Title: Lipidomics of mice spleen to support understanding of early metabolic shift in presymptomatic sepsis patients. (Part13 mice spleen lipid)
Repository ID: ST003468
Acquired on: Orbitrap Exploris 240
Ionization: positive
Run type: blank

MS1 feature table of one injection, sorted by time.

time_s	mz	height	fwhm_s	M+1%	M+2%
955	782.082	1.5e5	6	-	-
955	774.564	1.4e5	5	-	-
955	784.722	1.4e5	4	-	-
955	778.916	1.3e5	13	-	-
955	810.603	1.3e5	11	102	-
955	753.063	1.2e5	55	81	-
955	394.353	1.1e5	176	-	-
955	774.899	9.7e4	7	-	-
955	543.842	9.2e4	9	-	-
955	565.855	8.0e4	13	-	-
955	789.078	7.4e4	8	-	-
955	875.987	7.2e4	7	-	-
955	380.337	6.3e4	78	-	-
955	430.914	5.8e4	72	-	-
955	706.546	5.8e4	6	-	-
955	953.376	5.5e4	7	-	-
955	251.185	5.5e4	24	-	-
955	770.707	1.6e5	10	49	-
955	1388.177	1.5e5	7	105	-
955	754.692	1.4e5	11	-	-
955	794.081	1.4e5	7	-	-
955	926.802	1.2e5	10	-	-
955	628.500	1.1e5	53	-	-
955	1042.768	9.6e4	32	-	-
955	927.686	9.1e4	18	-	-
955	896.770	8.7e4	5	-	-
955	897.772	8.6e4	5	-	-
955	710.520	7.7e4	11	-	-
955	780.708	7.6e4	11	61	-
955	837.291	7.6e4	36	-	-
955	760.552	7.5e4	15	-	-
955	901.725	7.5e4	5	-	-
955	884.754	7.1e4	12	-	-
955	372.244	7.0e4	26	-	-
955	745.214	6.8e4	6	-	-
955	277.910	6.5e4	42	-	-
955	985.730	6.1e4	26	-	-
955	714.641	5.7e4	6	-	-
955	753.753	5.6e4	11	-	-
955	578.438	5.6e4	16	-	-
955	639.659	5.5e4	11	-	-
955	775.620	4.9e4	8	-	-
955	294.867	4.8e4	15	-	-
956	749.550	1.3e5	3	-	-
956	695.021	1.1e5	10	-	-
956	776.473	1.0e5	9	-	-
956	608.385	8.9e4	9	-	-
956	604.456	8.1e4	12	-	-
956	743.546	8.1e4	11	-	-
956	964.711	7.7e4	57	-	-
956	726.530	7.0e4	9	-	-
956	736.500	6.6e4	4	-	-
956	674.504	6.5e4	57	-	-
956	686.504	5.7e4	7	-	-
957	776.572	1.1e5	9	-	-
957	1014.252	9.1e4	9	-	-
957	662.833	8.9e4	15	-	-
957	701.192	8.6e4	40	-	-
957	782.580	7.9e4	41	-	-
957	682.514	7.8e4	5	-	-
957	767.561	7.8e4	5	-	-
957	914.348	7.5e4	18	-	-
957	779.578	6.8e4	8	-	-
957	529.414	6.5e4	10	-	-
957	218.920	6.4e4	44	-	-
957	628.464	6.1e4	52	-	-
957	329.005	5.3e4	40	-	-
957	745.548	1.4e5	15	-	-
957	543.340	1.2e5	19	-	-
957	762.558	9.2e4	24	-	-
957	573.359	8.5e4	44	-	-
957	327.008	7.2e4	44	-	-
957	535.335	6.6e4	40	-	-
957	212.143	6.4e4	25	-	-
957	636.979	5.8e4	4	-	-
957	675.418	5.6e4	5	-	-
958	777.576	9.1e4	16	-	-
958	559.424	7.3e4	7	-	-
958	261.131	7.2e4	78	-	-
958	477.302	6.3e4	6	-	-
958	584.437	5.4e4	5	-	-
958	466.374	5.0e4	30	-	-
959	643.151	9.1e4	20	-	-
959	955.707	6.8e4	4	-	-
959	1101.817	6.7e4	3	-	-
959	803.588	6.6e4	9	-	-
959	371.163	6.4e4	81	-	-
959	571.429	5.9e4	13	-	-
959	391.284	5.7e4	61	-	-
959	300.202	5.5e4	26	-	-
959	811.680	5.5e4	5	-	-
959	610.184	5.4e4	3	-	-
959	494.442	5.2e4	24	-	-
959	1043.273	5.1e4	15	-	-
959	362.926	4.8e4	52	-	-
959	464.374	1.1e5	21	-	-
959	757.651	6.6e4	22	-	-
959	656.494	5.8e4	19	-	-
959	447.346	5.4e4	22	-	-
959	257.197	4.7e4	9	-	-
